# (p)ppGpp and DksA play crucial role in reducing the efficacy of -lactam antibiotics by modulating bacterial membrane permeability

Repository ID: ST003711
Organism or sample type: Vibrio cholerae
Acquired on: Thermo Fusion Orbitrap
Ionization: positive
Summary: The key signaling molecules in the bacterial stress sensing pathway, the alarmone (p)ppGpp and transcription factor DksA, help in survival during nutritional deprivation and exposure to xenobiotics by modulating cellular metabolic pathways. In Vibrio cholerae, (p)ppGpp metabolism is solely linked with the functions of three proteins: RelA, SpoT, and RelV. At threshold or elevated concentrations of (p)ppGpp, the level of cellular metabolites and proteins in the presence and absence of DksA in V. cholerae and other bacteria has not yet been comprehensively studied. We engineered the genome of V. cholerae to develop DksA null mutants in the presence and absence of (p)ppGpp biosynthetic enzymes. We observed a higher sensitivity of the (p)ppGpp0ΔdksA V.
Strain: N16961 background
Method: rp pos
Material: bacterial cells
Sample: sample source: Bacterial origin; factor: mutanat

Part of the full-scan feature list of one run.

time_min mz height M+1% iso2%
3.44 259.0925 1.6e4 - -
3.44 248.9674 8.6e3 - -
3.44 228.1707 7.3e3 - -
3.44 129.0545 7.1e3 - -
3.44 110.1046 6.9e3 - -
3.44 115.0390 6.6e3 - -
3.44 178.9638 6.0e3 - -
3.44 74.0683 5.6e3 - -
3.44 191.1795 3.7e3 - -
3.47 113.0234 5.8e3 - -
3.47 172.1414 5.7e3 - -
3.47 145.0860 4.4e3 - -
3.47 118.0945 4.2e3 - -
3.47 267.1957 4.0e3 - -
3.47 241.2526 3.9e3 - -
3.47 91.0544 3.4e3 - -
3.50 346.1610 7.0e3 - -
3.50 455.4073 6.9e3 - -
3.50 143.0816 5.1e3 - -
3.50 278.2327 4.5e3 - -
3.50 112.0839 4.2e3 - -
3.50 175.1111 3.4e3 - -
3.50 146.9740 3.4e3 - -
3.53 463.1458 1.5e4 - -
3.53 394.5989 6.0e3 - -
3.53 70.0653 4.6e3 - -
3.53 80.9480 4.4e3 - -
3.53 444.0319 3.4e3 - -
3.56 97.0649 1.5e4 - -
3.56 374.1033 8.9e3 - -
3.56 177.9923 7.3e3 - -
3.56 195.1380 5.5e3 - -
3.56 659.1479 5.4e3 - -
3.56 177.0071 3.8e3 - -
3.59 346.0548 1.0e4 - -
3.59 159.9692 8.3e3 - -
3.59 237.1844 4.9e3 - -
3.59 617.1991 3.4e3 - -
3.59 316.1333 3.2e3 - -
3.62 235.2461 8.4e3 - -
3.62 195.1229 6.8e3 - -
3.62 226.1590 4.5e3 - -
3.65 535.1886 1.4e4 - -
3.65 313.2738 5.0e3 - -
3.65 131.9506 4.9e3 - -
3.65 348.0705 4.8e3 - -
3.65 203.1278 3.6e3 - -
3.68 279.0647 1.3e4 - -
3.68 453.2144 1.2e4 - -
3.68 680.1101 8.8e3 - -
3.68 137.0597 6.5e3 - -
3.68 217.1070 5.9e3 - -
3.68 256.0792 5.6e3 - -
3.68 205.9877 4.8e3 - -
3.68 102.1279 4.7e3 - -
3.68 359.2104 3.2e3 - -
3.70 380.1123 3.1e4 - -
3.70 115.0390 6.6e3 - -
3.70 139.0503 4.9e3 - -
3.70 194.1621 4.6e3 - -
3.70 257.2112 3.9e3 - -
3.70 139.1393 3.5e3 - -
3.73 129.0547 1.6e4 - -
3.73 86.1047 5.2e3 - -
3.73 151.9746 5.0e3 - -
3.73 239.1490 3.6e3 - -
3.73 194.1468 3.1e3 - -
3.76 234.0972 2.7e4 - -
3.76 169.0471 2.0e4 - -
3.76 161.9697 3.9e3 - -
3.76 229.1436 3.6e3 - -
3.79 93.0128 4.5e3 - -
3.79 96.0890 3.8e3 - -
3.79 161.1173 3.8e3 - -
3.82 526.6411 3.3e4 43 -
3.82 297.2287 2.4e4 - -
3.82 466.1127 7.8e3 - -
3.82 545.6144 7.1e3 - -
3.82 161.0961 6.0e3 - -
3.82 143.0816 3.8e3 - -
3.82 279.2724 3.7e3 - -
3.85 148.9758 3.3e4 - -
3.85 241.1799 4.7e3 - -
3.85 75.0806 3.6e3 - -
3.85 278.1833 3.3e3 - -
3.88 131.0704 1.1e4 - -
3.88 207.1591 4.3e3 - -
3.88 144.1101 4.2e3 - -
3.88 191.1795 3.7e3 - -
3.91 322.0549 2.8e4 - -
3.91 165.0910 2.8e4 - -
3.91 469.0982 6.4e3 - -
3.91 153.0543 5.2e3 - -
3.97 595.1709 1.8e4 - -
3.97 880.1898 1.7e4 - -
3.97 72.0445 7.8e3 - -
3.97 81.0172 6.0e3 - -
3.97 902.1717 5.2e3 - -
3.97 180.1020 5.0e3 - -
3.97 159.1129 4.6e3 - -
3.97 158.0812 4.2e3 - -
4.00 387.1221 1.2e4 - -
4.00 161.0122 9.2e3 - -
4.00 183.1013 9.1e3 - -
4.00 119.0704 4.3e3 - -
4.00 141.0547 3.4e3 - -
4.03 605.6760 3.0e4 - -
4.03 139.0754 2.7e4 - -
4.03 162.9914 2.5e4 - -
4.03 577.6141 2.3e4 51 -
4.03 167.1066 1.3e4 - -
4.03 141.0910 1.2e4 - -
4.03 328.1506 9.2e3 - -
4.03 332.2796 6.8e3 - -
4.03 193.1205 5.9e3 - -
4.03 150.0059 4.7e3 - -
4.03 313.1987 4.1e3 - -
4.03 250.2014 3.8e3 - -
4.03 270.2511 3.7e3 - -
4.03 143.9590 3.4e3 - -
4.06 316.1868 1.8e4 - -
4.06 391.1093 1.8e4 - -
4.06 276.1191 1.1e4 - -
4.06 198.0373 6.9e3 - -
4.06 137.0296 4.2e3 - -
4.06 74.0683 3.8e3 - -
4.06 321.3193 3.6e3 - -
4.09 334.1610 2.6e4 - -
4.09 469.1063 2.4e4 - -
4.09 268.1042 1.9e4 - -
4.09 173.0787 1.8e4 - -
4.09 151.0966 1.0e4 - -
4.09 241.2050 5.2e3 - -
4.09 81.0530 4.8e3 - -
4.09 442.3012 4.6e3 - -
4.09 159.0652 4.4e3 - -
4.09 289.2374 3.8e3 - -
4.09 118.0945 3.3e3 - -
4.12 165.0910 2.8e4 - -
4.12 480.1285 2.3e4 - -
4.12 120.9808 1.4e4 - -
4.12 468.1018 1.1e4 - -
4.12 161.9814 9.1e3 - -
4.12 116.1071 7.0e3 - -
4.12 123.0442 5.6e3 - -
4.12 210.1125 5.3e3 - -
4.12 203.1067 4.9e3 - -
4.12 179.1064 3.8e3 - -
4.12 617.1962 3.3e3 - -
4.12 278.2328 3.1e3 - -
4.15 195.1233 2.8e4 - -
4.15 664.2311 2.0e4 - -
4.15 183.1014 9.5e3 - -
4.15 285.2425 4.7e3 - -
4.15 229.1799 4.6e3 - -
4.15 100.0394 4.0e3 - -
4.15 161.1172 4.0e3 - -
4.15 165.1638 3.9e3 - -
4.18 488.6492 2.5e4 50 -
4.18 217.1799 2.5e4 - -
4.18 517.1784 2.3e4 - -
4.18 246.2064 1.2e4 - -
4.18 141.0910 1.2e4 - -
4.18 248.9674 6.5e3 - -
4.18 146.0813 4.5e3 - -
4.18 223.1604 3.8e3 - -
4.18 116.0166 3.8e3 - -
4.21 514.6308 3.5e4 - -
4.21 464.0816 1.4e4 - -
4.21 81.0449 4.9e3 - -
4.21 139.1393 4.1e3 - -
4.24 265.0655 1.1e4 - -
4.24 203.1643 5.4e3 - -
4.24 218.2196 4.4e3 - -
4.27 227.0638 1.1e4 - -
4.27 444.0670 8.3e3 - -
4.27 348.1595 6.9e3 - -
4.27 375.2241 6.8e3 - -
4.27 222.1125 6.3e3 - -
4.30 208.1332 1.4e4 - -
4.30 185.0057 4.3e3 - -
4.30 205.0120 3.8e3 - -
4.32 205.0820 8.9e3 - -
4.32 151.9746 4.0e3 - -
4.32 194.1621 3.4e3 - -
4.35 620.6483 3.3e4 - -
4.35 638.6342 2.8e4 51 -
4.35 455.6204 2.6e4 - -
4.35 641.6427 1.9e4 - -
4.35 631.6395 1.6e4 - -
4.35 657.6096 1.3e4 - -
4.35 257.2112 4.0e3 - -
4.38 192.1383 7.1e3 - -
4.41 162.9914 2.7e4 - -
4.41 144.0656 1.7e4 - -
4.41 376.6461 1.7e4 - -
4.41 215.1391 7.6e3 - -
4.44 673.1631 1.4e4 - -
4.44 519.1390 1.2e4 - -
4.44 241.1799 4.0e3 - -
4.47 748.2534 3.1e4 - -
4.47 586.1885 1.9e4 56 -
4.47 177.1638 1.1e4 - -
4.47 177.9925 4.4e3 - -
4.50 506.2222 3.3e4 - -
4.50 525.1339 1.3e4 - -
4.50 183.1014 7.6e3 - -
4.50 421.3223 7.3e3 - -
4.50 373.2084 6.9e3 - -
4.50 302.1446 5.3e3 - -
4.50 281.2476 4.6e3 - -
4.53 381.6382 2.7e4 - -
4.53 100.0758 1.7e4 - -
4.53 205.1224 6.0e3 - -
4.53 127.0503 5.4e3 - -
4.53 190.0710 4.4e3 - -
4.53 138.0550 4.4e3 - -
4.53 357.0671 4.1e3 - -
4.53 128.1071 3.4e3 - -
4.56 125.0962 2.8e4 - -
4.56 212.0530 1.5e4 - -
4.56 298.1147 1.3e4 - -
4.56 118.0500 6.8e3 - -
4.56 81.0172 4.3e3 - -
4.56 374.1031 4.3e3 - -
4.56 306.2428 3.3e3 - -
4.59 288.1919 1.4e4 - -
4.59 166.9852 5.4e3 - -
4.59 449.1217 4.4e3 - -
4.59 243.2319 4.3e3 - -
4.62 470.7036 3.1e4 - -
4.62 120.9808 1.1e4 - -
4.62 318.2025 1.1e4 - -
4.62 452.1335 9.5e3 - -
4.62 143.9969 5.4e3 - -
4.62 177.0071 4.3e3 - -
4.62 321.3194 3.6e3 - -
4.65 442.0951 2.0e4 - -
4.65 227.1643 6.8e3 - -
4.65 385.6955 5.8e3 - -
4.68 165.0910 2.1e4 - -
4.68 183.1014 9.9e3 - -
4.68 393.0833 8.7e3 - -
4.68 193.0288 5.7e3 - -
4.68 115.0867 3.9e3 - -
4.71 167.0131 3.1e4 - -
4.71 748.2534 2.4e4 - -
4.71 163.1482 5.9e3 - -
4.71 113.0190 3.9e3 - -
4.74 150.0059 4.1e3 - -
4.74 250.2013 3.9e3 - -
4.74 165.1638 3.7e3 - -
4.77 556.0726 1.1e4 - -
4.77 117.1023 5.4e3 - -
4.77 255.1955 5.1e3 - -
4.77 172.1413 4.7e3 - -
4.77 173.0794 4.0e3 - -
4.80 283.1265 1.7e4 - -
4.80 141.0910 1.2e4 - -
4.80 253.2164 9.0e3 - -
4.80 564.0572 8.4e3 - -
4.80 151.9746 5.4e3 - -
4.80 161.0961 5.3e3 - -
4.80 148.0605 4.6e3 - -
4.80 136.0757 4.0e3 - -
4.80 203.1430 3.9e3 - -
4.83 237.0793 3.2e4 - -
4.83 162.9914 3.1e4 - -
4.83 181.9872 1.4e4 - -
4.83 400.1464 9.2e3 - -
4.83 278.1347 7.5e3 - -
4.83 214.0897 7.4e3 - -
4.83 139.1393 4.8e3 - -
4.83 792.0810 4.0e3 - -
4.83 549.0901 3.7e3 - -
4.83 123.0033 3.6e3 - -
4.86 215.0662 3.2e4 - -
4.86 474.1177 2.0e4 - -
4.86 271.0327 1.9e4 - -
4.86 222.1489 5.3e3 - -
4.86 299.2945 3.9e3 - -
4.86 206.0668 3.9e3 - -
4.89 187.0713 2.1e4 - -
4.89 348.1595 5.0e3 - -
4.89 112.0758 4.5e3 - -
4.92 217.1046 3.1e4 - -
4.92 276.1013 2.3e4 - -
4.92 195.1228 1.9e4 - -
4.92 241.1799 5.2e3 - -
4.92 275.1237 4.5e3 - -
4.95 143.1067 3.2e4 - -
4.95 169.0495 3.0e4 - -
4.95 497.1160 3.0e4 - -
4.95 165.0910 2.2e4 - -
4.95 593.1578 1.1e4 - -
4.95 181.0711 7.1e3 - -
4.95 431.0859 4.3e3 - -
4.95 175.1118 3.8e3 - -
4.95 142.1672 3.6e3 - -
4.97 157.1224 3.2e4 - -
4.97 162.9914 2.9e4 - -
4.97 280.9936 8.3e3 - -
4.97 147.0139 7.5e3 - -
4.97 560.0692 5.6e3 - -
4.97 241.9540 5.4e3 - -
4.97 140.9526 5.2e3 - -
4.97 173.0794 4.4e3 - -
4.97 88.9911 4.4e3 - -
4.97 153.0528 4.0e3 - -
5.00 521.3353 1.6e4 - -
5.00 295.0901 7.8e3 - -
5.00 273.1082 5.8e3 - -
5.00 185.0421 5.3e3 - -
5.00 211.1329 4.8e3 - -
5.00 100.0839 4.5e3 - -
5.00 116.0166 4.1e3 - -
5.00 251.2007 3.8e3 - -
5.03 333.1853 1.9e4 - -
5.03 139.0182 1.8e4 - -
5.03 217.1072 7.8e3 - -
5.03 165.1274 6.4e3 - -
5.03 278.1833 5.2e3 - -
5.03 520.1396 5.0e3 - -
5.03 165.1638 3.4e3 - -
5.06 456.0462 1.6e4 - -
5.06 226.1591 6.2e3 - -
5.06 149.0961 5.3e3 - -
5.06 139.0503 5.1e3 - -
5.06 152.0165 4.0e3 - -
5.06 359.2107 3.9e3 - -
5.06 231.1956 3.9e3 - -
5.06 172.9770 3.5e3 - -
5.06 129.0660 3.1e3 - -
5.09 546.2408 1.7e4 - -
5.09 405.1246 9.5e3 - -
5.09 247.2268 9.5e3 - -
5.09 769.1262 6.3e3 - -
5.09 236.2091 4.8e3 - -
5.09 119.0704 4.6e3 - -
5.09 104.0788 3.4e3 - -
5.12 148.9758 2.2e4 - -
5.12 237.1835 5.1e3 - -
5.12 227.9384 4.5e3 - -
5.12 252.1888 3.8e3 - -
5.12 193.1223 3.7e3 - -
5.15 648.2820 9.7e3 - -
5.15 85.0286 3.8e3 - -
5.18 315.1556 5.2e3 - -
5.18 253.2527 5.0e3 - -
5.18 387.0964 3.9e3 - -
5.24 405.5704 1.2e4 - -
5.24 173.0288 7.6e3 - -
5.24 131.0703 4.9e3 - -
5.24 137.0597 4.4e3 - -
5.27 162.9914 3.5e4 - -
5.27 384.5985 2.6e4 - -
5.27 810.1331 2.0e4 34 -
5.27 387.6071 2.0e4 - -
5.27 377.6040 1.7e4 - -
5.27 774.2075 1.6e4 - -
5.27 768.1891 1.4e4 - -
5.27 784.1615 1.1e4 - -
5.27 195.1227 6.9e3 - -
5.27 143.0816 5.2e3 - -
5.27 357.0670 5.1e3 - -
5.27 149.0961 4.5e3 - -
5.27 176.9845 4.3e3 - -
5.27 464.1308 4.1e3 - -
5.27 216.1288 3.6e3 - -
5.30 302.2075 2.4e4 - -
5.30 251.2370 5.2e3 - -
5.30 128.1071 4.5e3 - -
5.33 169.0471 1.9e4 - -
5.33 491.6629 1.1e4 - -
5.33 183.1015 1.1e4 - -
5.33 281.2476 5.6e3 - -
5.36 345.0429 8.3e3 - -
5.36 203.1642 6.1e3 - -
5.36 832.1152 5.7e3 - -
5.36 153.0071 4.4e3 - -
5.36 267.1955 4.3e3 - -
5.36 392.2879 3.6e3 - -
5.39 121.0077 2.7e4 - -
5.39 198.9849 2.1e4 - -
5.39 165.0910 1.6e4 - -
5.39 153.0523 8.9e3 - -
5.39 250.2013 4.5e3 - -
5.39 72.0809 4.5e3 - -
5.39 207.1591 3.9e3 - -
5.39 223.0966 3.5e3 - -
5.42 162.9914 3.2e4 - -
5.42 153.0339 2.3e4 - -
5.42 227.2370 5.9e3 - -
5.42 391.1088 5.6e3 - -
5.42 159.0652 5.1e3 - -
5.45 167.1066 1.3e4 - -
5.45 86.0602 6.8e3 - -
5.45 278.1833 4.1e3 - -
5.48 231.1703 2.3e4 - -
5.48 183.1014 1.0e4 - -
